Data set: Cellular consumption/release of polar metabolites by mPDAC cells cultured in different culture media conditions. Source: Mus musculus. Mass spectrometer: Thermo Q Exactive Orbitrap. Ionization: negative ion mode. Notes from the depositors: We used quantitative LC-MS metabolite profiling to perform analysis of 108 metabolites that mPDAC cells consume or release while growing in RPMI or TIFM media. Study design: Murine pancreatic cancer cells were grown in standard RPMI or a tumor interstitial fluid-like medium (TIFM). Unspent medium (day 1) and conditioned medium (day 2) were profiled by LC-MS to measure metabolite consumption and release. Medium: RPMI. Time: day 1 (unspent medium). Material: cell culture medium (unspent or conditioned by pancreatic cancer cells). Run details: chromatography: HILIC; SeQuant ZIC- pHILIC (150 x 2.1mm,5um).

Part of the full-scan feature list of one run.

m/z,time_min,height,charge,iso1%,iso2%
131.083,14.42,2.4e5,-,-,-
95.981,14.46,5.2e5,-,-,-
94.981,14.48,1.2e7,1,0,-
84.010,14.50,1.8e6,-,-,-
104.000,14.50,4.7e5,-,-,-
76.971,14.50,3.2e5,-,-,-
173.106,14.58,1.4e7,-,-,-
131.083,14.58,8.3e5,-,-,-
179.126,14.64,2.4e6,-,-,-
174.109,14.64,9.2e5,1,5,-
347.219,14.64,2.9e5,1,14,-
131.083,14.66,9.3e5,1,5,-
84.010,14.68,1.7e6,-,-,-
116.929,14.80,7.6e5,-,-,-
195.088,14.80,3.2e5,-,-,-
94.981,14.88,1.2e7,1,0,-
172.959,14.88,8.8e6,-,-,-
76.971,14.92,3.0e5,-,-,-
84.010,14.94,1.5e6,-,-,-
94.981,14.96,1.1e7,-,-,-
100.986,14.96,4.7e5,-,-,-
95.981,14.98,5.3e5,-,-,-
94.981,15.10,1.2e7,-,-,-
84.010,15.10,1.4e6,-,-,-
95.981,15.22,5.0e5,-,-,-
84.010,15.26,1.3e6,-,-,-
192.913,15.26,3.1e5,-,-,-
116.929,15.28,2.6e6,-,-,-
76.971,15.28,3.1e5,-,-,-
273.885,15.28,2.5e5,-,-,-
94.981,15.38,1.1e7,-,-,-
194.907,15.38,6.4e6,-,-,-
272.885,15.38,1.1e6,-,-,-
195.907,15.38,9.6e5,-,-,-
100.986,15.38,4.8e5,-,-,-
117.930,15.38,2.5e5,1,10,-
196.905,15.42,2.6e5,-,-,-
95.981,15.56,4.6e5,-,-,-
94.981,15.68,1.2e7,-,-,-
95.981,15.68,5.2e5,-,-,-
100.986,15.70,5.2e5,-,-,-
84.010,15.82,1.3e6,-,-,-
94.981,15.92,1.1e7,-,-,-
95.981,15.94,4.8e5,-,-,-
116.929,15.98,1.1e6,-,-,-
100.986,16.04,4.5e5,-,-,-
94.981,16.11,1.1e7,1,0,-
95.981,16.11,5.1e5,-,-,-
76.971,16.13,3.2e5,-,-,-
100.986,16.17,5.4e5,-,-,-
94.981,16.27,1.1e7,1,0,-
172.959,16.29,5.9e6,-,-,-
100.986,16.35,4.9e5,-,-,-
